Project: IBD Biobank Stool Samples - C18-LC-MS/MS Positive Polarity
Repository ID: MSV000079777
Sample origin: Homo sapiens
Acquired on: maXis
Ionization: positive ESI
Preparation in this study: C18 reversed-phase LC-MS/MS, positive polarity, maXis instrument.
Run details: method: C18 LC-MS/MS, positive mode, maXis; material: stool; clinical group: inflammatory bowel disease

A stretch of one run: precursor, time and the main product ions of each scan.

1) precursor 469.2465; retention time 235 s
(469.2462; 100)|(246.1460; 29)|(299.1990; 19)|(345.2030; 16)|(187.0999; 15)|(193.1243; 14)|(233.1415; 13)|(423.2039; 13)|(265.1322; 12)|(327.1960; 12)

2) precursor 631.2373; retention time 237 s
(345.1430; 100)|(346.1460; 20)|(241.0962; 16)|(227.0823; 11)|(327.1928; 9)|(347.1489; 8)|(269.0912; 6)|(245.1534; 6)|(287.1024; 6)|(359.1668; 5)

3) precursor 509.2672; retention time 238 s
(193.1211; 100)|(331.2248; 82)|(313.2145; 57)|(332.2283; 34)|(231.1375; 29)|(314.2174; 24)|(257.1542; 20)|(233.1524; 19)|(301.2174; 18)|(219.1377; 16)

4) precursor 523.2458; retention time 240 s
(345.2042; 100)|(299.1978; 83)|(327.1944; 53)|(193.1211; 38)|(349.2887; 35)|(506.3274; 28)|(346.2095; 21)|(257.1526; 21)|(303.1611; 19)|(165.0886; 17)

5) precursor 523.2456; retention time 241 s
(299.1985; 100)|(245.1533; 83)|(345.2051; 71)|(327.1945; 63)|(343.1884; 50)|(283.1297; 46)|(311.1990; 45)|(193.1196; 43)|(233.1538; 31)|(246.1553; 29)

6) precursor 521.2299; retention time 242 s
(245.1529; 100)|(343.1897; 79)|(283.1316; 70)|(345.2043; 42)|(299.2004; 31)|(257.1507; 26)|(246.1546; 25)|(301.1469; 25)|(327.1945; 23)|(344.1921; 21)

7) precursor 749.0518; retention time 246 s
(187.1436; 100)|(366.2124; 70)|(235.1176; 61)|(136.0727; 57)|(269.1590; 53)|(229.1175; 52)|(120.0789; 49)|(201.1253; 41)|(473.2216; 39)|(259.0930; 38)

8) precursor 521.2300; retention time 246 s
(343.1909; 100)|(245.1508; 56)|(283.1346; 41)|(345.2031; 41)|(327.1960; 40)|(299.2000; 25)|(231.1378; 24)|(257.1497; 24)|(193.1216; 22)|(246.1578; 22)

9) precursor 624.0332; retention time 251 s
(622.0284; 100)|(540.0053; 13)|(477.9883; 5)|(558.0153; 4)

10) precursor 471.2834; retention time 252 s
(325.1795; 100)|(297.1840; 51)|(282.1599; 38)|(326.1782; 18)|(327.1968; 17)|(193.1237; 16)|(298.1892; 16)|(355.2646; 16)|(310.1532; 16)|(431.2704; 15)

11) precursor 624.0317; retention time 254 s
(622.0291; 100)|(540.0051; 13)|(477.9884; 5)|(558.0148; 5)

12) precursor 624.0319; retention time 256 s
(622.0292; 100)|(540.0049; 10)|(477.9880; 5)
